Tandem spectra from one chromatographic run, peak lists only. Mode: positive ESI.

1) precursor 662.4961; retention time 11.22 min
(114.067, 16)
(184.890, 22)
(213.140, 16)
(281.231, 16)
(420.317, 18)
(438.335, 17)
(550.372, 31)
(551.377, 20)
(659.482, 19)
(662.498, 100)

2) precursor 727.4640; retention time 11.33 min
(87.047, 63)
(157.132, 35)
(294.127, 49)
(375.194, 38)
(381.232, 35)
(481.320, 40)
(685.436, 100)
(686.454, 68)
(724.515, 50)
(725.501, 42)

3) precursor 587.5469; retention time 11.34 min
(80.968, 9)
(176.065, 9)
(198.776, 8)
(216.927, 11)
(239.069, 9)
(383.188, 8)
(424.439, 8)
(459.320, 16)
(529.423, 8)
(587.547, 100)

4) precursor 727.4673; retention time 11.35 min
(95.099, 27)
(135.002, 26)
(269.103, 27)
(294.135, 32)
(329.163, 27)
(467.042, 33)
(658.497, 31)
(685.440, 100)
(686.434, 68)
(727.473, 67)

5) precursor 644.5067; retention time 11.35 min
(193.050, 42)
(195.069, 43)
(211.063, 46)
(213.075, 100)
(226.950, 22)
(391.280, 41)
(532.354, 27)
(535.323, 28)
(536.325, 22)
(641.556, 22)

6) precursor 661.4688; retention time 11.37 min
(117.095, 17)
(141.093, 18)
(213.085, 16)
(249.190, 16)
(330.188, 15)
(403.366, 17)
(478.328, 18)
(489.311, 18)
(659.543, 24)
(661.465, 100)

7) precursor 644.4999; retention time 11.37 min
(139.072, 34)
(184.885, 36)
(195.064, 32)
(211.059, 32)
(213.078, 76)
(323.086, 31)
(391.280, 32)
(446.397, 29)
(535.325, 100)
(589.445, 35)

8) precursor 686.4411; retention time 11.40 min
(186.149, 49)
(203.126, 66)
(206.134, 43)
(226.947, 67)
(265.133, 49)
(308.039, 45)
(615.497, 68)
(619.517, 46)
(630.477, 51)
(686.441, 100)

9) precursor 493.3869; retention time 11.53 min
(88.996, 11)
(162.055, 14)
(223.138, 13)
(269.133, 17)
(270.145, 19)
(332.809, 12)
(357.167, 11)
(381.261, 79)
(426.793, 16)
(493.387, 100)

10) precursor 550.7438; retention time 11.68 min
(95.106, 15)
(190.945, 13)
(208.943, 12)
(216.973, 13)
(260.055, 10)
(291.023, 11)
(344.233, 10)
(547.492, 12)
(548.738, 12)
(550.747, 100)

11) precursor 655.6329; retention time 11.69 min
(159.001, 33)
(192.180, 49)
(264.177, 90)
(265.195, 40)
(317.281, 41)
(416.335, 35)
(434.347, 44)
(546.490, 100)
(547.490, 42)
(655.637, 43)

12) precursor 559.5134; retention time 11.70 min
(117.051, 15)
(191.029, 13)
(267.159, 17)
(278.994, 15)
(299.120, 14)
(325.206, 13)
(371.153, 13)
(515.320, 19)
(526.410, 14)
(559.514, 100)

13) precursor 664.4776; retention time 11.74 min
(87.043, 25)
(206.134, 21)
(226.952, 34)
(399.088, 25)
(551.337, 23)
(564.824, 26)
(608.378, 25)
(661.465, 38)
(662.465, 69)
(664.480, 100)

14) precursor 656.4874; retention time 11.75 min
(107.968, 35)
(184.884, 42)
(207.063, 33)
(225.073, 39)
(255.187, 30)
(371.154, 48)
(423.152, 33)
(432.227, 43)
(546.383, 61)
(656.490, 100)

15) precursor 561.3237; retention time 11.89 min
(67.015, 17)
(139.075, 17)
(206.087, 16)
(241.111, 18)
(311.125, 18)
(514.384, 19)
(515.327, 35)
(559.380, 69)
(559.514, 81)
(561.325, 100)

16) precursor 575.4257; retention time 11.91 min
(97.104, 11)
(176.115, 12)
(189.109, 11)
(250.204, 14)
(321.269, 14)
(331.265, 11)
(343.080, 14)
(463.316, 30)
(573.358, 18)
(575.428, 100)

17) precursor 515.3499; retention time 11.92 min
(131.084, 13)
(213.169, 14)
(283.271, 11)
(303.160, 13)
(411.276, 14)
(471.321, 11)
(472.171, 11)
(512.501, 17)
(513.422, 16)
(515.354, 100)

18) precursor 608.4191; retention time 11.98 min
(115.007, 18)
(153.134, 13)
(271.161, 16)
(299.141, 12)
(311.310, 15)
(549.421, 13)
(572.333, 15)
(605.424, 17)
(606.307, 15)
(608.417, 100)

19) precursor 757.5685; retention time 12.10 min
(184.073, 26)
(189.068, 10)
(517.281, 12)
(612.457, 10)
(619.517, 17)
(646.440, 10)
(697.511, 12)
(715.538, 10)
(755.562, 11)
(757.570, 100)

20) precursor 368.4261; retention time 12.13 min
(184.891, 10)
(197.065, 7)
(243.016, 7)
(276.164, 9)
(323.231, 6)
(324.329, 54)
(324.381, 8)
(325.329, 18)
(352.404, 10)
(368.428, 100)

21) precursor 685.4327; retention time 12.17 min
(216.921, 43)
(221.081, 24)
(239.094, 45)
(240.102, 24)
(341.017, 36)
(355.065, 26)
(359.027, 40)
(429.091, 31)
(683.429, 30)
(685.435, 100)

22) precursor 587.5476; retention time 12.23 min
(104.075, 15)
(158.133, 16)
(161.041, 16)
(190.970, 16)
(205.006, 17)
(226.955, 26)
(347.097, 15)
(371.024, 16)
(585.498, 21)
(587.548, 100)

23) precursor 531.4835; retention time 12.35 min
(135.019, 14)
(226.954, 40)
(424.823, 15)
(487.969, 18)
(514.924, 15)
(518.693, 16)
(528.436, 15)
(529.341, 15)
(529.803, 16)
(531.488, 100)

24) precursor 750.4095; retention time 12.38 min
(195.069, 13)
(206.138, 13)
(286.210, 13)
(383.216, 12)
(388.287, 13)
(708.701, 13)
(709.377, 100)
(710.388, 48)
(711.379, 39)
(712.377, 27)

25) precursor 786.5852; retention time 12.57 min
(124.101, 19)
(146.990, 17)
(173.154, 22)
(184.080, 23)
(226.949, 22)
(321.910, 17)
(389.320, 21)
(649.523, 22)
(784.573, 18)
(786.581, 100)

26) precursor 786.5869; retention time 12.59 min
(87.047, 12)
(184.072, 15)
(215.162, 16)
(218.919, 18)
(278.697, 14)
(535.433, 14)
(674.369, 13)
(730.585, 13)
(784.575, 25)
(786.583, 100)

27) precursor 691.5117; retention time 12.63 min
(158.967, 6)
(216.924, 10)
(226.954, 5)
(287.052, 5)
(313.211, 5)
(577.368, 7)
(579.393, 18)
(580.398, 9)
(689.493, 48)
(691.515, 100)

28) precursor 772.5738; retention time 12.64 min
(164.018, 15)
(282.961, 15)
(335.226, 27)
(342.311, 16)
(391.282, 17)
(392.277, 22)
(533.006, 16)
(556.181, 17)
(725.929, 16)
(772.572, 100)

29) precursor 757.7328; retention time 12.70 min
(99.105, 15)
(185.120, 16)
(186.160, 16)
(218.972, 18)
(276.997, 16)
(367.141, 19)
(465.057, 16)
(589.440, 14)
(646.577, 20)
(757.740, 100)

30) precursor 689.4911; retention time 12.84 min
(89.070, 16)
(216.917, 25)
(283.262, 16)
(560.501, 18)
(577.366, 39)
(578.366, 27)
(685.438, 17)
(686.428, 35)
(686.506, 26)
(689.492, 100)

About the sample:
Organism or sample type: Mus musculus
Mass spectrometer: maXis
Run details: method: extraction ethanol-water (9:1); C18 positive ESI; sex: female; genotype: germ free; extract: ethanol-water (9:1); health: healthy
Title: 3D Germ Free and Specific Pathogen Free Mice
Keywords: mouse
Accession: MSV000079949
